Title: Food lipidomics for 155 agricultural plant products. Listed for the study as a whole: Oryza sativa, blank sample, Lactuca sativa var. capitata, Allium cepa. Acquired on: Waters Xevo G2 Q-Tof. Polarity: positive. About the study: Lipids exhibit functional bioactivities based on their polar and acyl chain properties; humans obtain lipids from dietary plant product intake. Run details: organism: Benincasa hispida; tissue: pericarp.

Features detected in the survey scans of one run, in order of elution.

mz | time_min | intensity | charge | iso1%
151.123 | 11.96 | 6.9e2 | - | -
167.033 | 11.96 | 4.3e2 | - | -
142.123 | 11.96 | 4.2e2 | - | -
188.959 | 11.96 | 1.1e3 | - | -
183.149 | 11.96 | 9.9e2 | - | -
156.140 | 11.96 | 4.6e2 | - | -
239.158 | 11.96 | 3.8e2 | - | -
688.489 | 11.97 | 6.2e2 | - | -
149.922 | 11.97 | 3.5e2 | - | -
871.581 | 11.98 | 5.6e2 | - | -
301.217 | 11.98 | 4.5e2 | - | -
129.100 | 11.98 | 3.4e2 | - | -
871.569 | 12.00 | 5.3e2 | 1 | 59
428.378 | 12.01 | 3.8e2 | - | -
688.464 | 12.01 | 3.5e2 | - | -
129.103 | 12.02 | 6.5e2 | - | -
695.443 | 12.02 | 3.7e2 | - | -
139.116 | 12.02 | 5.3e2 | - | -
195.131 | 12.02 | 4.4e2 | - | -
137.107 | 12.03 | 3.9e2 | - | -
392.287 | 12.03 | 9.4e2 | - | -
151.127 | 12.03 | 5.4e2 | - | -
171.151 | 12.03 | 7.1e2 | - | -
139.123 | 12.03 | 6.7e2 | - | -
167.036 | 12.03 | 3.4e2 | - | -
114.089 | 12.04 | 3.6e2 | - | -
190.953 | 12.05 | 5.8e2 | - | -
427.371 | 12.05 | 5.6e2 | - | -
199.170 | 12.05 | 4.6e2 | - | -
279.160 | 12.05 | 3.8e2 | - | -
170.154 | 12.05 | 4.1e2 | - | -
198.160 | 12.05 | 3.4e2 | - | -
207.161 | 12.06 | 4.0e2 | - | -
715.490 | 12.06 | 5.6e2 | - | -
712.496 | 12.06 | 4.7e2 | - | -
129.107 | 12.06 | 3.5e2 | - | -
197.168 | 12.07 | 4.6e2 | - | -
156.143 | 12.07 | 3.3e2 | - | -
691.505 | 12.07 | 4.1e2 | - | -
450.361 | 12.08 | 4.2e2 | - | -
142.124 | 12.09 | 5.8e2 | - | -
190.959 | 12.09 | 1.3e3 | - | -
167.033 | 12.09 | 3.6e2 | - | -
183.143 | 12.10 | 4.4e2 | - | -
450.347 | 12.10 | 4.1e2 | - | -
111.089 | 12.10 | 5.7e2 | - | -
301.215 | 12.10 | 5.0e2 | - | -
451.358 | 12.10 | 4.4e2 | - | -
199.170 | 12.11 | 5.7e2 | - | -
688.492 | 12.11 | 9.0e2 | 1 | 20
714.507 | 12.11 | 5.9e2 | - | -
137.110 | 12.12 | 4.9e2 | - | -
151.126 | 12.14 | 5.0e2 | - | -
190.955 | 12.14 | 1.0e3 | - | -
450.357 | 12.14 | 4.1e2 | - | -
156.142 | 12.15 | 9.1e2 | - | -
151.122 | 12.15 | 6.3e2 | - | -
695.457 | 12.15 | 3.9e2 | - | -
209.081 | 12.15 | 3.3e2 | - | -
279.160 | 12.15 | 4.1e2 | - | -
689.490 | 12.16 | 3.6e2 | - | -
149.024 | 12.16 | 9.1e2 | - | -
155.119 | 12.17 | 8.2e2 | - | -
139.125 | 12.17 | 4.5e2 | - | -
714.518 | 12.17 | 4.4e2 | - | -
712.484 | 12.17 | 5.2e2 | - | -
153.095 | 12.17 | 4.2e2 | - | -
279.157 | 12.17 | 5.3e2 | - | -
427.371 | 12.17 | 5.2e2 | - | -
241.204 | 12.17 | 3.3e2 | - | -
690.498 | 12.18 | 5.8e2 | - | -
158.157 | 12.18 | 3.6e2 | - | -
690.510 | 12.19 | 5.8e2 | - | -
171.151 | 12.19 | 5.7e2 | - | -
198.157 | 12.19 | 5.0e2 | - | -
871.582 | 12.19 | 4.7e2 | - | -
450.361 | 12.19 | 4.3e2 | - | -
712.494 | 12.20 | 5.6e2 | - | -
691.510 | 12.20 | 4.7e2 | - | -
129.105 | 12.20 | 8.2e2 | - | -
219.184 | 12.20 | 3.7e2 | - | -
111.093 | 12.20 | 5.8e2 | - | -
450.354 | 12.20 | 4.0e2 | - | -
171.146 | 12.22 | 5.9e2 | - | -
871.569 | 12.22 | 4.3e2 | - | -
137.106 | 12.22 | 3.6e2 | - | -
199.178 | 12.22 | 4.9e2 | - | -
279.161 | 12.22 | 4.6e2 | - | -
688.490 | 12.22 | 4.4e2 | - | -
142.124 | 12.22 | 4.1e2 | - | -
717.436 | 12.22 | 3.5e2 | - | -
207.159 | 12.22 | 3.6e2 | - | -
151.127 | 12.23 | 4.1e2 | - | -
139.045 | 12.24 | 3.7e2 | - | -
114.092 | 12.24 | 7.0e2 | - | -
392.284 | 12.24 | 5.8e2 | - | -
717.451 | 12.25 | 5.4e2 | - | -
716.538 | 12.25 | 3.4e2 | - | -
251.193 | 12.25 | 3.3e2 | - | -
151.124 | 12.28 | 7.9e2 | - | -
688.479 | 12.28 | 3.7e2 | - | -
199.169 | 12.28 | 3.6e2 | - | -
301.217 | 12.28 | 5.1e2 | - | -
129.103 | 12.28 | 4.4e2 | - | -
893.534 | 12.28 | 3.4e2 | - | -
871.581 | 12.29 | 4.3e2 | - | -
688.509 | 12.29 | 3.9e2 | 1 | 26
171.152 | 12.29 | 5.4e2 | - | -
111.092 | 12.29 | 4.2e2 | - | -
155.120 | 12.30 | 6.6e2 | - | -
156.141 | 12.30 | 5.7e2 | - | -
714.517 | 12.30 | 3.8e2 | - | -
170.155 | 12.30 | 3.6e2 | - | -
872.563 | 12.30 | 3.5e2 | - | -
128.107 | 12.30 | 1.2e3 | - | -
712.481 | 12.30 | 5.2e2 | - | -
171.132 | 12.30 | 3.4e2 | - | -
125.100 | 12.31 | 4.4e2 | - | -
199.173 | 12.32 | 4.3e2 | - | -
450.359 | 12.32 | 4.8e2 | - | -
129.106 | 12.33 | 4.5e2 | - | -
137.105 | 12.33 | 3.8e2 | - | -
301.215 | 12.33 | 4.7e2 | - | -
718.532 | 12.34 | 4.4e2 | - | -
392.289 | 12.35 | 7.0e2 | - | -
688.488 | 12.35 | 5.5e2 | - | -
158.153 | 12.35 | 4.3e2 | - | -
139.123 | 12.36 | 5.4e2 | - | -
427.379 | 12.36 | 5.2e2 | - | -
301.209 | 12.36 | 5.1e2 | - | -
714.505 | 12.36 | 3.7e2 | - | -
450.353 | 12.36 | 3.4e2 | - | -
129.103 | 12.37 | 7.3e2 | - | -
199.169 | 12.37 | 4.6e2 | - | -
427.369 | 12.37 | 3.8e2 | - | -
156.137 | 12.38 | 3.3e2 | - | -
183.151 | 12.38 | 6.9e2 | - | -
279.157 | 12.38 | 6.6e2 | - | -
871.582 | 12.38 | 5.8e2 | 1 | 58
1263.173 | 12.39 | 3.7e2 | - | -
714.484 | 12.39 | 5.2e2 | - | -
1264.196 | 12.39 | 5.2e2 | 1 | 53
156.142 | 12.39 | 3.6e2 | - | -
125.111 | 12.39 | 3.7e2 | - | -
690.504 | 12.40 | 7.7e2 | - | -
155.117 | 12.40 | 1.0e3 | - | -
338.348 | 12.40 | 4.3e2 | - | -
427.383 | 12.41 | 5.1e2 | - | -
199.167 | 12.41 | 6.8e2 | - | -
207.163 | 12.42 | 6.3e2 | - | -
171.150 | 12.42 | 5.2e2 | - | -
690.517 | 12.42 | 4.6e2 | - | -
155.110 | 12.42 | 4.2e2 | - | -
712.500 | 12.42 | 4.7e2 | - | -
199.169 | 12.43 | 4.1e2 | - | -
183.146 | 12.43 | 7.9e2 | - | -
199.174 | 12.43 | 4.0e2 | - | -
142.124 | 12.44 | 7.0e2 | - | -
450.353 | 12.44 | 5.0e2 | - | -
695.464 | 12.44 | 4.0e2 | - | -
129.107 | 12.44 | 5.2e2 | - | -
170.153 | 12.44 | 3.5e2 | - | -
171.145 | 12.45 | 6.1e2 | - | -
151.121 | 12.45 | 4.4e2 | - | -
712.491 | 12.45 | 3.8e2 | - | -
125.108 | 12.45 | 9.2e2 | - | -
690.510 | 12.45 | 8.8e2 | - | -
206.153 | 12.45 | 5.0e2 | - | -
714.511 | 12.45 | 4.8e2 | - | -
156.142 | 12.45 | 3.5e2 | - | -
251.184 | 12.46 | 4.9e2 | - | -
165.136 | 12.46 | 3.5e2 | - | -
716.531 | 12.47 | 3.9e2 | - | -
427.378 | 12.48 | 5.9e2 | - | -
155.114 | 12.48 | 4.0e2 | - | -
872.574 | 12.48 | 3.8e2 | - | -
149.026 | 12.48 | 7.7e2 | - | -
155.118 | 12.49 | 6.3e2 | - | -
301.219 | 12.49 | 6.3e2 | - | -
170.132 | 12.50 | 1.1e3 | - | -
183.150 | 12.50 | 7.3e2 | 1 | 22
893.529 | 12.50 | 3.4e2 | - | -
125.110 | 12.50 | 3.4e2 | - | -
171.153 | 12.50 | 5.8e2 | - | -
718.450 | 12.50 | 3.7e2 | - | -
147.931 | 12.51 | 1.3e3 | - | -
173.119 | 12.51 | 4.0e2 | - | -
392.285 | 12.52 | 6.1e2 | - | -
478.357 | 12.52 | 4.1e2 | - | -
125.101 | 12.52 | 3.5e2 | - | -
155.120 | 12.52 | 6.2e2 | - | -
338.331 | 12.52 | 3.7e2 | - | -
871.584 | 12.52 | 3.4e2 | - | -
156.139 | 12.53 | 4.0e2 | - | -
114.089 | 12.53 | 4.3e2 | - | -
158.157 | 12.53 | 3.4e2 | - | -
199.172 | 12.53 | 4.2e2 | - | -
149.025 | 12.54 | 8.0e2 | - | -
301.215 | 12.54 | 4.9e2 | - | -
715.524 | 12.54 | 3.9e2 | - | -
688.500 | 12.54 | 3.8e2 | - | -
139.123 | 12.55 | 7.9e2 | - | -
285.219 | 12.55 | 3.5e2 | - | -
190.958 | 12.55 | 1.1e3 | - | -
695.468 | 12.55 | 4.1e2 | - | -
142.123 | 12.56 | 5.0e2 | - | -
427.384 | 12.56 | 4.3e2 | - | -
188.958 | 12.56 | 1.2e3 | - | -
158.153 | 12.56 | 5.0e2 | - | -
713.506 | 12.57 | 4.8e2 | - | -
689.494 | 12.58 | 3.3e2 | - | -
199.168 | 12.59 | 4.0e2 | - | -
427.376 | 12.59 | 8.0e2 | - | -
155.117 | 12.59 | 6.0e2 | - | -
714.511 | 12.59 | 4.6e2 | - | -
170.153 | 12.60 | 3.5e2 | - | -
129.103 | 12.61 | 7.2e2 | - | -
111.091 | 12.61 | 5.2e2 | - | -
142.123 | 12.61 | 3.8e2 | - | -
712.497 | 12.61 | 4.9e2 | - | -
183.148 | 12.62 | 8.4e2 | - | -
151.122 | 12.62 | 7.8e2 | - | -
207.158 | 12.62 | 4.9e2 | - | -
183.145 | 12.63 | 6.4e2 | - | -
695.457 | 12.63 | 3.4e2 | - | -
171.146 | 12.64 | 7.1e2 | - | -
714.521 | 12.64 | 4.2e2 | 1 | 56
691.527 | 12.65 | 3.8e2 | - | -
199.170 | 12.66 | 5.1e2 | - | -
693.459 | 12.66 | 4.8e2 | - | -
129.097 | 12.66 | 3.9e2 | - | -
450.362 | 12.66 | 4.3e2 | - | -
129.104 | 12.67 | 9.3e2 | - | -
427.386 | 12.67 | 4.3e2 | - | -
688.488 | 12.67 | 7.1e2 | 1 | 44
118.085 | 12.68 | 3.6e2 | - | -
712.502 | 12.68 | 5.0e2 | - | -
156.135 | 12.68 | 3.4e2 | - | -
183.145 | 12.68 | 7.0e2 | - | -
195.118 | 12.69 | 3.6e2 | - | -
125.107 | 12.70 | 5.3e2 | - | -
142.122 | 12.70 | 4.2e2 | - | -
170.156 | 12.70 | 3.3e2 | - | -
689.498 | 12.70 | 8.6e2 | - | -
151.124 | 12.70 | 8.1e2 | - | -
691.517 | 12.70 | 4.0e2 | - | -
715.527 | 12.71 | 6.4e2 | - | -
137.107 | 12.71 | 6.5e2 | - | -
128.106 | 12.72 | 1.1e3 | - | -
391.283 | 12.72 | 9.6e2 | 1 | 27
139.123 | 12.73 | 6.3e2 | - | -
689.465 | 12.73 | 3.7e2 | - | -
690.507 | 12.73 | 1.1e3 | - | -
156.138 | 12.73 | 5.4e2 | - | -
111.094 | 12.73 | 4.1e2 | - | -
217.104 | 12.74 | 3.9e2 | - | -
717.462 | 12.74 | 3.7e2 | - | -
129.105 | 12.74 | 3.4e2 | - | -
710.481 | 12.74 | 4.8e2 | 1 | 32
716.530 | 12.75 | 4.7e2 | - | -
715.508 | 12.75 | 7.0e2 | - | -
155.114 | 12.75 | 5.3e2 | - | -
691.506 | 12.75 | 4.2e2 | - | -
427.372 | 12.75 | 4.0e2 | - | -
695.441 | 12.76 | 3.7e2 | - | -
688.496 | 12.77 | 1.2e3 | - | -
151.118 | 12.77 | 4.1e2 | - | -
139.120 | 12.77 | 3.9e2 | - | -
111.091 | 12.77 | 3.4e2 | - | -
714.506 | 12.77 | 7.6e2 | - | -
114.089 | 12.77 | 6.2e2 | - | -
712.486 | 12.78 | 8.6e2 | - | -
137.103 | 12.78 | 3.4e2 | - | -
129.100 | 12.79 | 4.6e2 | - | -
190.955 | 12.80 | 1.1e3 | - | -
125.106 | 12.80 | 6.1e2 | - | -
209.150 | 12.81 | 3.9e2 | - | -
713.495 | 12.81 | 5.3e2 | - | -
710.473 | 12.81 | 3.9e2 | - | -
114.091 | 12.81 | 3.3e2 | - | -
688.487 | 12.82 | 1.3e3 | - | -
714.511 | 12.82 | 8.2e2 | - | -
151.119 | 12.82 | 5.1e2 | - | -
188.958 | 12.83 | 9.8e2 | - | -
691.529 | 12.83 | 3.7e2 | - | -
171.148 | 12.83 | 7.5e2 | - | -
147.931 | 12.84 | 9.0e2 | - | -
234.055 | 12.84 | 6.4e2 | - | -
688.468 | 12.84 | 4.5e2 | - | -
128.106 | 12.85 | 6.6e2 | - | -
689.490 | 12.85 | 4.4e2 | - | -
215.020 | 12.85 | 4.1e2 | - | -
198.998 | 12.85 | 4.1e2 | - | -
155.116 | 12.85 | 3.9e2 | - | -
149.020 | 12.85 | 3.4e2 | - | -
695.450 | 12.85 | 5.4e2 | - | -
715.516 | 12.85 | 4.9e2 | - | -
391.290 | 12.86 | 5.5e2 | - | -
690.505 | 12.87 | 1.2e3 | - | -
691.524 | 12.87 | 4.8e2 | - | -
712.487 | 12.88 | 1.0e3 | 1 | 61
714.512 | 12.88 | 8.3e2 | - | -
171.152 | 12.88 | 6.2e2 | - | -
223.164 | 12.88 | 3.5e2 | - | -
183.145 | 12.88 | 5.3e2 | - | -
690.517 | 12.88 | 1.1e3 | - | -
169.130 | 12.88 | 8.6e2 | - | -
171.143 | 12.88 | 4.7e2 | - | -
710.472 | 12.89 | 6.0e2 | - | -
190.955 | 12.89 | 8.9e2 | - | -
186.040 | 12.90 | 5.4e2 | - | -
118.085 | 12.92 | 4.3e2 | - | -
691.493 | 12.92 | 4.3e2 | - | -
171.147 | 12.92 | 7.0e2 | - | -
183.149 | 12.92 | 3.8e2 | - | -
183.137 | 12.93 | 3.8e2 | - | -
695.476 | 12.93 | 5.2e2 | - | -
132.102 | 12.93 | 4.5e2 | - | -
688.482 | 12.94 | 5.6e2 | - | -
691.509 | 12.95 | 8.4e2 | - | -
251.183 | 12.95 | 4.5e2 | - | -
714.486 | 12.96 | 6.7e2 | - | -
169.132 | 12.97 | 7.0e2 | - | -
167.013 | 12.97 | 4.0e2 | - | -
129.101 | 12.98 | 4.2e2 | - | -
713.505 | 12.98 | 4.0e2 | - | -
147.931 | 12.98 | 1.2e3 | - | -
171.151 | 12.98 | 6.4e2 | - | -
200.058 | 12.98 | 3.4e2 | - | -
170.128 | 12.99 | 1.1e3 | - | -
183.143 | 12.99 | 7.1e2 | - | -
139.122 | 12.99 | 4.8e2 | - | -
144.977 | 12.99 | 4.1e2 | - | -
114.091 | 12.99 | 3.4e2 | - | -
128.107 | 13.00 | 6.4e2 | - | -
688.492 | 13.00 | 4.9e2 | - | -
199.005 | 13.01 | 3.4e2 | - | -
155.108 | 13.02 | 3.9e2 | - | -
151.126 | 13.02 | 3.5e2 | - | -
318.136 | 13.03 | 4.3e2 | - | -
200.062 | 13.03 | 4.2e2 | - | -
128.109 | 13.04 | 3.6e2 | - | -
200.051 | 13.06 | 4.6e2 | - | -
169.126 | 13.06 | 3.4e2 | - | -
171.148 | 13.07 | 8.7e2 | - | -
188.957 | 13.07 | 1.2e3 | - | -
169.137 | 13.07 | 3.4e2 | - | -
144.983 | 13.08 | 5.4e2 | - | -
190.957 | 13.10 | 9.2e2 | - | -
690.515 | 13.11 | 4.1e2 | - | -
186.044 | 13.12 | 5.1e2 | - | -
151.120 | 13.12 | 4.2e2 | - | -
690.487 | 13.12 | 3.4e2 | - | -
151.126 | 13.13 | 3.5e2 | - | -
118.090 | 13.13 | 3.7e2 | - | -
128.106 | 13.14 | 5.5e2 | - | -
207.160 | 13.14 | 4.0e2 | - | -
690.503 | 13.15 | 4.1e2 | - | -
190.955 | 13.15 | 9.7e2 | - | -
186.039 | 13.16 | 4.8e2 | - | -
169.131 | 13.16 | 3.8e2 | - | -
188.957 | 13.17 | 1.1e3 | - | -
197.002 | 13.17 | 4.6e2 | - | -
182.985 | 13.17 | 3.8e2 | - | -
137.108 | 13.18 | 3.4e2 | - | -
196.998 | 13.19 | 4.6e2 | - | -
147.931 | 13.19 | 9.7e2 | - | -
169.134 | 13.19 | 4.1e2 | - | -
688.499 | 13.19 | 3.7e2 | - | -
170.129 | 13.20 | 7.7e2 | - | -
142.120 | 13.20 | 4.3e2 | - | -
146.979 | 13.21 | 7.5e2 | - | -
129.099 | 13.22 | 4.7e2 | - | -
149.932 | 13.23 | 1.1e3 | - | -
103.954 | 13.24 | 4.4e2 | - | -
171.149 | 13.25 | 1.0e3 | - | -
196.998 | 13.25 | 4.6e2 | - | -
197.002 | 13.26 | 5.7e2 | - | -
128.105 | 13.28 | 4.4e2 | - | -
129.101 | 13.29 | 5.8e2 | - | -
146.981 | 13.29 | 1.2e3 | - | -
188.957 | 13.29 | 8.3e2 | - | -
170.125 | 13.30 | 1.1e3 | - | -
186.043 | 13.33 | 3.4e2 | - | -
171.143 | 13.36 | 4.9e2 | - | -
105.953 | 13.37 | 4.0e2 | - | -
171.148 | 13.39 | 7.2e2 | - | -
128.106 | 13.40 | 4.7e2 | - | -
170.130 | 13.43 | 7.8e2 | - | -
103.955 | 13.43 | 3.8e2 | - | -
188.956 | 13.46 | 8.4e2 | - | -
207.160 | 13.46 | 3.9e2 | - | -
182.986 | 13.46 | 3.3e2 | - | -
190.962 | 13.47 | 7.0e2 | - | -
155.976 | 13.47 | 4.3e2 | - | -
146.978 | 13.47 | 6.7e2 | - | -
197.002 | 13.48 | 4.9e2 | - | -
128.108 | 13.49 | 3.8e2 | - | -
188.959 | 13.51 | 9.2e2 | - | -
171.140 | 13.53 | 7.3e2 | - | -
